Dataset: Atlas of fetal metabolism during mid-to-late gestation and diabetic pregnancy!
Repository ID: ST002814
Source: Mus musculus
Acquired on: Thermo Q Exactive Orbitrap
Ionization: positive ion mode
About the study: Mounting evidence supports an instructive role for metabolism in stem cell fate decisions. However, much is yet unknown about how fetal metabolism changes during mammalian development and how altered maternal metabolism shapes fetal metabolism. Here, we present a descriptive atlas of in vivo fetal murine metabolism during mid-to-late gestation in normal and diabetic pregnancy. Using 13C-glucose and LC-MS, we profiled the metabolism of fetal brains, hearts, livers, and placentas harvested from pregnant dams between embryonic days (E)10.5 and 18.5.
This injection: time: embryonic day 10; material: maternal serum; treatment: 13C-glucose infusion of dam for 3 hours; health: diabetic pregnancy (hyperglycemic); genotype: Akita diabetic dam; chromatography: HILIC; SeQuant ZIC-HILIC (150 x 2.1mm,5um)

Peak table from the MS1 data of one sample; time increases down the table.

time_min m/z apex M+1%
4.33 178.0855 2.4e4 -
4.33 237.1129 1.9e4 -
4.38 132.0951 1.8e5 -
4.38 197.1125 9.7e4 -
4.38 137.0453 9.2e4 -
4.38 148.0962 9.1e4 -
4.38 344.1914 4.8e4 -
4.38 137.0262 4.4e4 -
4.38 164.0369 3.8e4 -
4.38 161.0915 3.5e4 -
4.38 372.1469 3.5e4 -
4.38 271.1388 3.0e4 -
4.38 438.1944 2.5e4 -
4.44 132.1171 3.5e5 8
4.44 132.0829 1.3e5 -
4.44 85.0279 1.2e5 -
4.44 268.1390 3.8e4 -
4.44 231.1071 2.9e4 -
4.44 293.1690 2.3e4 -
4.44 184.0573 2.2e4 -
4.44 141.1130 2.0e4 -
4.44 163.0530 1.8e4 -
4.49 193.0941 1.7e5 -
4.49 455.1861 1.1e5 -
4.49 342.3098 9.9e4 28
4.49 132.0941 9.3e4 -
4.49 204.1378 9.2e4 -
4.49 144.0551 8.0e4 -
4.49 341.1547 6.9e4 -
4.49 144.1074 6.1e4 -
4.49 514.3099 5.7e4 -
4.49 232.1280 4.6e4 -
4.49 413.3717 4.3e4 -
4.49 236.0719 3.9e4 -
4.49 210.0784 3.8e4 -
4.49 100.1121 2.6e4 -
4.49 144.1252 2.5e4 -
4.49 171.0878 1.5e4 -
4.49 147.1124 1.5e4 -
4.55 343.1881 3.5e5 -
4.55 132.1066 2.7e5 -
4.55 370.2320 2.0e5 18
4.55 221.0911 1.8e5 15
4.55 132.1221 1.2e5 -
4.55 168.0761 1.1e5 -
4.55 117.1386 8.7e4 -
4.55 144.1212 7.8e4 -
4.55 132.0910 7.3e4 -
4.55 176.0652 6.7e4 -
4.55 267.1325 5.6e4 -
4.55 445.1625 5.4e4 -
4.55 439.1834 4.9e4 -
4.55 173.1278 4.0e4 -
4.55 321.0403 2.6e4 -
4.55 325.1418 2.2e4 -
4.55 86.1055 2.0e4 -
4.55 277.0936 1.9e4 -
4.60 204.0424 2.9e5 15
4.60 217.0674 2.4e5 -
4.60 205.1199 2.0e5 -
4.60 204.1082 1.9e5 -
4.60 250.0499 1.9e5 -
4.60 133.0987 1.6e5 -
4.60 204.1435 1.5e5 -
4.60 204.0994 1.2e5 -
4.60 231.0732 1.1e5 -
4.60 204.0804 1.0e5 -
4.60 420.3172 6.6e4 -
4.60 146.1056 4.2e4 -
4.60 102.0907 3.8e4 -
4.60 250.0787 3.7e4 -
4.60 263.1954 3.5e4 -
4.60 120.0765 3.1e4 -
4.60 618.3880 2.8e4 -
4.65 85.0280 1.6e5 -
4.65 121.0358 1.2e5 -
4.65 209.0678 7.6e4 -
4.65 192.0647 4.2e4 -
4.65 239.1050 3.9e4 -
4.65 121.0528 3.8e4 -
4.65 121.0802 2.4e4 -
4.70 132.0972 3.3e5 -
4.70 132.0962 3.2e5 -
4.70 204.1971 3.1e5 -
4.70 132.0601 2.5e5 -
4.70 122.0688 2.4e5 15
4.70 121.0571 2.1e5 12
4.70 102.0662 1.8e5 -
4.70 121.0680 1.4e5 -
4.70 121.0672 1.3e5 -
4.70 121.0850 1.1e5 -
4.70 345.1747 1.0e5 -
4.70 145.0490 7.2e4 -
4.70 121.0655 5.1e4 -
4.70 121.0898 4.9e4 -
4.70 154.0832 3.6e4 -
4.70 231.1439 3.5e4 -
4.70 121.0550 3.2e4 -
4.70 83.0607 2.0e4 -
4.70 86.0880 2.0e4 -
